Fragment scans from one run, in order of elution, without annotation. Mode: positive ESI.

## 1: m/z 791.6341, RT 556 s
146.9799:5
159.1433:4
167.9809:6
184.0703:100
185.0422:4
185.0777:8
186.0830:8
209.1106:6
211.0822:3
216.9275:3
226.9544:4
241.1364:6
327.2256:4
342.3047:4
369.1975:3
442.2393:3
481.3414:4
481.3946:6
492.1747:3
492.2188:6
492.2771:10
505.3421:3
513.4166:3
535.3970:13
536.3995:5
591.5417:3
613.4943:3
666.4861:3
787.5740:4
787.6414:4
788.4822:4
788.6014:11
789.4796:5
789.5210:5
789.6198:12
791.6384:66

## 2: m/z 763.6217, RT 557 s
146.9782:3
158.9609:4
164.0027:4
184.0025:3
184.0727:100
185.0790:7
200.9508:4
216.9241:5
226.9475:3
313.1621:3
347.2136:3
363.2175:4
391.2038:3
392.2501:5
393.2341:7
393.2604:9
395.1619:3
395.2032:5
395.2785:53
396.2661:7
397.2606:12
492.0983:4
492.2686:73
493.2755:26
494.2506:7
494.2837:9
628.2383:9
708.4127:5
709.4123:4
759.6078:5
760.5615:9
760.6147:7
761.3856:5
761.4389:5
761.5512:15
763.6155:62

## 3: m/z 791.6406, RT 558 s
95.0822:3
134.9975:6
146.9804:15
184.0726:100
185.0759:17
186.0798:10
194.9984:3
200.9536:7
226.9469:5
241.1395:13
242.1412:3
269.0079:3
270.9830:4
369.3409:5
404.1464:3
420.2888:4
421.2504:3
481.3924:5
492.2720:10
494.2714:3
495.2828:5
508.2709:3
535.3884:11
536.4111:4
551.4940:4
611.5072:6
613.5267:7
654.1958:3
787.5773:6
787.6249:5
788.4498:5
788.5783:11
788.6327:8
789.4791:3
789.5643:14
789.6169:13

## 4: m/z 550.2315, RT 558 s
119.9979:4
134.9977:5
140.9993:4
216.9185:6
226.9480:5
270.2383:13
271.1971:4
298.2870:5
324.1833:4
484.3083:4
492.0761:3
492.1187:3
492.2703:100
493.2707:29
494.1982:4
494.2831:23
495.2572:4
507.3803:4
547.3417:4
547.4193:6
548.4586:12
550.2318:4

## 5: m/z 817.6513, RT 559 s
135.0046:13
146.9820:13
158.9346:5
167.1694:5
184.0701:37
201.1662:6
216.9293:9
226.9501:12
241.1164:12
241.1441:19
270.9734:5
337.2324:7
387.1714:6
387.2115:10
419.2519:14
445.2544:6
451.2523:14
452.2674:11
492.1469:6
492.2292:15
492.2747:32
493.2797:7
494.2839:14
495.2967:6
535.3990:16
536.3984:10
550.2226:5
561.4067:17
620.2158:6
656.5619:5
814.4442:8
814.7353:7
815.4519:14
815.5853:17
815.6697:13
817.6537:100

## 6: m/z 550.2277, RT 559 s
177.0231:3
216.9246:3
413.2597:3
492.1325:4
492.2705:100
493.1605:4
493.2737:40
494.2133:5
494.2798:17
495.2814:4
547.3809:4
547.4307:10
548.4352:4
548.4808:3

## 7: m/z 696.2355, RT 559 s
112.1168:2
135.0027:3
158.9631:3
177.1036:4
193.1317:3
195.1013:3
200.9475:3
216.9264:4
226.9549:7
311.3053:2
325.1989:6
327.1783:2
330.1464:2
330.2032:17
331.2151:3
333.1788:3
422.1473:2
422.2331:2
461.2978:3
470.2885:3
492.1484:4
492.2698:100
493.1847:3
493.2715:26
494.2053:5
494.2414:5
494.2798:10
495.2922:4
628.2446:9
629.1961:3
629.2250:4
629.2637:5
631.4789:2
679.5245:2
693.4304:3
693.5379:6

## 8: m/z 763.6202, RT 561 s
120.9616:2
158.9668:4
164.0094:3
184.0728:100
185.0753:11
186.0823:3
216.9151:2
226.9532:5
352.8981:4
363.2156:2
393.2167:4
393.2594:9
395.0988:2
395.2770:43
396.2704:8
397.2467:8
398.2555:2
492.1902:6
492.2663:47
493.1993:2
493.2498:8
493.2745:6
494.2838:8
495.2945:3
508.2777:3
628.2463:5
630.2581:3
638.4860:3
759.6345:2
760.3534:2
760.4371:2
760.5612:5
760.5988:4
761.4808:4
761.5915:11
763.6204:32

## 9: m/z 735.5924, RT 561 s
125.0042:6
134.9683:9
184.0744:38
222.8564:5
224.1428:5
226.9512:8
227.1183:6
260.9544:8
270.9698:16
315.1606:5
317.2040:11
361.2299:6
365.1905:10
365.2282:40
366.2263:16
367.1691:9
367.2430:92
368.2502:25
369.1539:9
369.2021:22
370.2232:6
481.3035:5
490.3506:5
492.2673:21
493.2759:8
533.0029:5
542.2656:7
687.4482:5
688.4844:6
705.5468:5
732.5211:5
733.3046:11
733.3958:6
733.4742:5
733.5676:41
735.5834:100

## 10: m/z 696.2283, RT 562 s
164.9214:4
210.1206:2
216.9249:5
218.9127:5
222.8756:3
226.9469:3
258.8929:2
330.1993:10
333.2146:2
339.3071:2
369.3569:4
396.2459:2
415.7717:2
470.2567:3
492.1213:3
492.1604:4
492.2712:100
493.1200:2
493.2172:6
493.2719:31
494.1822:2
494.2198:2
494.2876:12
495.2913:3
559.3681:3
559.4422:2
560.4135:7
560.4999:21
561.4673:9
561.5109:8
562.5067:2
628.2542:6
629.2484:2
638.3040:3
693.4472:3
693.5281:4

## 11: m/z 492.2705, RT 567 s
150.9370:1
158.9658:1
162.0288:1
184.9070:1
216.9092:1
286.9803:1
489.3694:1
490.2464:1
492.2680:100

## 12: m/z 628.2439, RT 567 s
158.9660:3
216.9236:4
218.9187:2
226.9533:4
359.1875:2
470.2900:2
492.2707:100
493.2719:24
494.2267:4
494.2774:23
495.2934:7
560.2658:5
560.4160:4
560.5047:37
561.3649:2
561.5001:11
562.5049:3
569.3758:2
570.3873:3
584.3516:2
625.4287:2
625.4929:11
626.3419:3
626.4590:3
628.2507:5

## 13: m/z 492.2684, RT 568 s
120.0025:1
134.9995:1
158.9605:1
181.0298:1
490.2610:1
490.2975:1
492.2691:100

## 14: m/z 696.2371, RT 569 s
134.9926:2
135.1003:2
202.0925:2
216.9073:4
218.9287:3
226.9440:7
233.2351:2
264.2477:2
311.2868:2
323.2088:2
325.1870:2
330.1992:8
331.1899:2
369.3548:5
400.3570:2
492.2724:100
493.2009:3
493.2800:23
494.2837:11
495.2925:6
510.2780:4
560.4288:3
560.4991:14
561.4075:3
561.4694:4
628.2476:4
639.3262:2

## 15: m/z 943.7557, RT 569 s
121.1052:6
146.9813:19
226.9491:12
270.9755:16
365.2289:8
367.2480:22
368.2423:9
492.1899:10
492.2663:75
493.1882:8
493.2741:27
494.2860:10
496.2885:6
577.5195:6
625.5165:15
626.5327:9
661.5028:14
686.5087:6
687.4896:6
687.5371:10
688.5012:7
749.4597:6
749.5163:20
750.5280:12
808.4634:10
808.5803:43
809.5807:15
810.5943:11
939.6335:6
939.7690:12
940.6921:7
940.7490:14
941.6361:11
941.6755:12
941.7521:18
943.7555:100

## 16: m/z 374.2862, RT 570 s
102.0806:5
135.0053:4
136.0251:4
149.0206:4
172.0379:4
190.0305:4
220.1359:5
283.2654:15
284.2733:4
374.2884:100

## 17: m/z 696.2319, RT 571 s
133.0839:4
147.1220:3
226.9438:7
279.1650:3
289.9103:4
325.1258:5
330.1954:7
371.3612:4
433.2071:4
492.1559:4
492.2720:100
493.2770:36
494.1760:6
494.2911:13
495.2931:9
557.2648:3
559.1121:3
560.4849:4
560.5206:4
561.2552:5
628.2378:8
629.2017:3
694.4934:4
694.5396:4

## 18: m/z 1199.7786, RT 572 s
362.9209:3
404.9395:3
492.2318:4
493.2946:3
563.2238:3
628.2416:3
675.3549:3
808.5923:3
809.5753:4
841.4116:4
861.6063:3
1197.7668:10
1199.7740:100

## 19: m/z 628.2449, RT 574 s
216.9281:3
226.9518:6
264.2783:2
492.1018:3
492.2676:100
493.1691:3
493.2741:32
494.1955:3
494.2878:21
495.2846:4
560.2667:2
560.4855:2
625.3289:2
625.4656:3
625.5115:8
626.3203:3
626.5129:4

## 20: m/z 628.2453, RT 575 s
226.9514:4
264.2724:3
492.1384:2
492.1879:7
492.2682:100
493.1737:5
493.2728:22
494.2795:15
495.2858:6
562.5183:3
626.3141:3
626.5148:3

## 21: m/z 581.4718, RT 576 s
107.9677:4
135.0015:5
164.9212:7
165.0917:4
200.9560:3
264.2708:4
282.2827:4
283.3424:3
301.1466:4
393.8828:3
479.1328:3
493.2448:3
579.3339:4
579.4341:6
579.4864:4
581.4730:100

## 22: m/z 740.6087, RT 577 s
135.0022:4
146.9802:5
189.1645:3
200.9482:3
216.9161:3
244.9685:3
352.2090:3
369.2043:7
370.1881:4
371.1911:3
373.2335:8
458.4154:3
485.3615:3
492.2049:5
492.2659:21
493.2844:6
494.2785:10
495.2856:3
559.3827:3
599.5037:5
613.4781:6
618.1946:3
660.0180:3
672.4150:3
672.4684:5
672.5142:7
672.6243:100
673.4368:4
673.5904:21
673.6354:53
674.6248:12
736.5850:5
737.5049:10
737.5842:8
738.5188:4
738.5823:8

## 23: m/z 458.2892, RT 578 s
97.1032:4
98.0896:5
99.0214:4
105.0686:4
109.1004:13
123.1150:14
134.9967:7
137.1338:6
151.1438:8
163.0528:3
165.1685:8
167.9916:100
168.9198:4
168.9892:10
169.9874:6
193.1963:5
208.0323:6
214.0491:4
234.0366:4
248.0524:4
250.0489:3
276.0907:4
290.0961:6
346.1568:16
458.2856:23

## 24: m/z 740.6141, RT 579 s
133.0911:3
135.0921:2
187.1459:2
226.9371:4
270.9847:4
283.2522:2
369.2037:5
369.3618:3
371.1929:3
373.2135:2
374.2377:2
492.2672:15
493.1893:3
493.2739:4
494.2835:3
495.2601:2
545.3655:2
559.4744:2
613.4167:2
613.4648:4
613.4941:4
614.4769:3
672.4359:3
672.5142:8
672.6221:100
673.4482:4
673.6221:43
674.5998:6
674.6407:8
675.6322:5
679.4847:2
705.5168:2
737.4515:2
737.5506:6
738.5209:2
738.5725:4

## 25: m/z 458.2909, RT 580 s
95.0769:8
109.0988:14
110.1031:5
123.1149:10
151.1491:5
167.9914:100
169.9898:10
195.0683:5
208.0081:7
209.9900:5
221.0510:5
248.0589:10
341.2276:5
346.1687:14
347.1564:9
349.1589:6
372.2140:6

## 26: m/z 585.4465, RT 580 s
134.9922:3
175.0760:2
176.0566:2
200.9641:2
309.1598:2
318.2790:2
333.1620:6
485.3264:2
492.2634:5
529.3331:3
529.3849:6
582.2689:3
582.4815:2
583.4833:3
583.5360:2
585.4474:100

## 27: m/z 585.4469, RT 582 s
134.9996:7
211.0928:3
216.9111:3
244.9853:4
256.2461:3
492.1935:4
492.2606:8
493.2557:3
495.2445:3
529.3787:9
531.3929:3
582.4847:4
583.4159:5
583.4938:3
585.4507:100

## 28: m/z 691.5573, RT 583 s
161.1335:3
176.9996:2
207.0971:2
216.9194:7
218.9227:3
226.9505:5
323.1096:2
323.2172:100
324.1006:2
324.1751:3
324.2229:21
325.1735:4
325.2198:4
362.9168:2
369.3379:3
492.2692:17
493.2482:3
494.2956:8
495.2401:3
495.2830:2
509.2426:2
553.3810:3
688.5294:3
689.4091:2
689.4615:2
689.5474:2
691.5609:52

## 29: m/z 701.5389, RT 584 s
158.9626:4
159.1366:4
176.0670:6
184.0665:5
216.9231:4
226.9531:25
238.1401:3
243.1932:3
244.9944:3
273.1612:3
331.1877:33
332.1555:4
332.1812:4
333.1898:6
334.1996:3
335.1724:4
335.2239:14
337.2384:3
362.9153:5
492.2766:6
493.2692:9
494.2255:5
494.2840:23
495.2943:5
508.2576:3
575.3933:3
645.3551:4
698.5737:9
699.2626:3
699.4181:6
699.5261:14
699.6068:4
699.6500:3
701.5306:100

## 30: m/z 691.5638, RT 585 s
158.9626:3
168.0646:2
216.9185:5
226.9476:9
321.1840:2
323.2172:100
324.2192:19
352.9018:2
369.3498:3
492.2647:17
493.2567:3
494.2875:4
495.2785:3
689.5342:2
689.5864:2
691.5623:65

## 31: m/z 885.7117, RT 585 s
146.9778:5
158.9637:23
216.9250:8
226.9048:6
226.9466:16
236.0676:4
270.9711:7
335.0965:4
335.2143:18
369.3582:5
404.1681:4
420.8972:4
479.1788:4
492.1340:4
492.2157:6
492.2695:38
493.2588:6
494.2783:7
551.5268:6
610.1804:4
618.2053:7
629.4659:20
639.5248:5
679.4539:6
699.4327:6
752.5961:4
817.6481:7
818.5376:4
828.4505:5
828.5182:9
829.4921:8
830.4376:4
856.7362:4
857.5614:8
883.6788:8
885.7242:100

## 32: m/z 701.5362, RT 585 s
95.0825:4
135.1212:4
158.9647:15
161.1293:4
195.0962:4
216.9201:4
226.9474:31
331.0980:4
331.1860:41
332.1932:17
333.1809:8
333.2025:11
335.2174:22
336.2163:5
337.2330:6
369.3615:4
387.2086:4
492.2290:4
492.2648:12
493.2074:5
493.2490:6
493.2842:8
493.3240:4
494.2198:5
494.2900:28
495.2474:7
495.2825:10
579.0277:4
698.6528:7
698.7047:5
699.3399:5
699.4172:4
699.5259:23
699.6219:4
699.6766:5
701.5312:100

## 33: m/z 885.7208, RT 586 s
134.0253:4
135.0019:6
158.9673:4
216.9239:10
226.9515:9
236.1582:4
253.1009:4
270.9724:5
271.9133:4
297.1536:4
309.2024:4
333.2000:4
335.1533:4
335.2203:29
336.2162:7
355.0337:4
492.2716:26
493.2675:17
494.2814:6
495.2877:4
551.4952:4
577.5351:4
618.2072:10
627.4550:4
629.4155:4
629.4632:15
630.5005:7
699.4637:6
773.5800:5
817.6479:5
828.5153:4
829.5078:5
882.5367:5
883.5810:4
883.6935:8
885.7158:100

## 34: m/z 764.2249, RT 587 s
134.9913:4
158.0852:3
158.9647:7
184.0673:40
185.0650:7
200.9570:4
216.9070:4
226.9476:13
393.2496:9
395.2200:3
395.2533:5
396.2612:5
397.2527:9
479.2974:3
492.2675:100
493.1893:3
493.2728:35
494.2791:8
495.2898:8
560.2272:4
560.2700:4
562.2770:3
563.5129:6
625.5429:4
628.2356:13
630.2576:3
639.4854:4
639.5206:3
699.6518:3
760.5955:7
761.5239:4
761.6010:5
762.4752:4
762.5113:4
762.5501:5
762.5940:9

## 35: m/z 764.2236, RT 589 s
158.9570:4
164.0024:4
164.9245:3
184.0721:52
200.9514:3
216.9245:6
226.9529:12
260.9510:4
352.8882:7
362.9310:4
379.2443:7
392.2305:3
393.2679:8
394.2549:3
395.2469:4
395.2744:4
397.2476:7
398.2582:3
490.8760:3
492.1624:4
492.1907:6
492.2699:100
493.2714:31
494.2793:18
495.2944:5
560.2238:3
560.2610:4
560.5025:3
561.2279:3
628.1437:4
628.2245:12
639.4804:3
761.4357:4
761.6014:4
762.5231:4
762.5957:5

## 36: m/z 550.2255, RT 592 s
179.0336:3
264.2659:3
480.2943:3
492.1564:6
492.2679:100
493.2745:21
494.2249:3
494.2751:12
495.2851:6

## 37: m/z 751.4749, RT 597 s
134.9925:4
158.0049:3
158.9646:4
183.0734:3
184.0710:4
226.9469:2
270.9636:3
283.2626:3
304.0930:2
365.2361:4
383.2372:7
387.2264:3
492.2718:28
493.2359:4
493.2737:4
615.2645:3
615.3320:3
615.4953:100
616.4152:5
616.4918:44
617.4817:6
618.2020:3
618.2484:2
618.4972:3
685.3576:3
685.4258:12
686.3701:2
686.4227:8
723.5685:2
748.5285:2
749.4027:3
749.5721:7

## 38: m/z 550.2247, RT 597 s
142.9367:4
200.9617:4
216.9222:4
264.2321:6
281.0051:4
298.3234:4
311.2686:5
484.2553:3
484.3127:4
492.1784:7
492.2661:100
493.1990:3
493.2720:41
494.1931:4
494.2739:24
547.3585:5
547.4605:8

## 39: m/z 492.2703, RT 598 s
158.9670:1
162.0459:1
218.9117:1
474.2608:1
492.2679:100

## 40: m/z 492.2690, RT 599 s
119.9989:1
213.1508:1
474.2656:1
489.3056:1
490.2445:1
492.2672:100

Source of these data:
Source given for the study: animalia
Acquired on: maXis
Preparation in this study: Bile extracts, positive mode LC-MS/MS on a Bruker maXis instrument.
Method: positive mode LC-MS/MS, maXis
Material: bile
Data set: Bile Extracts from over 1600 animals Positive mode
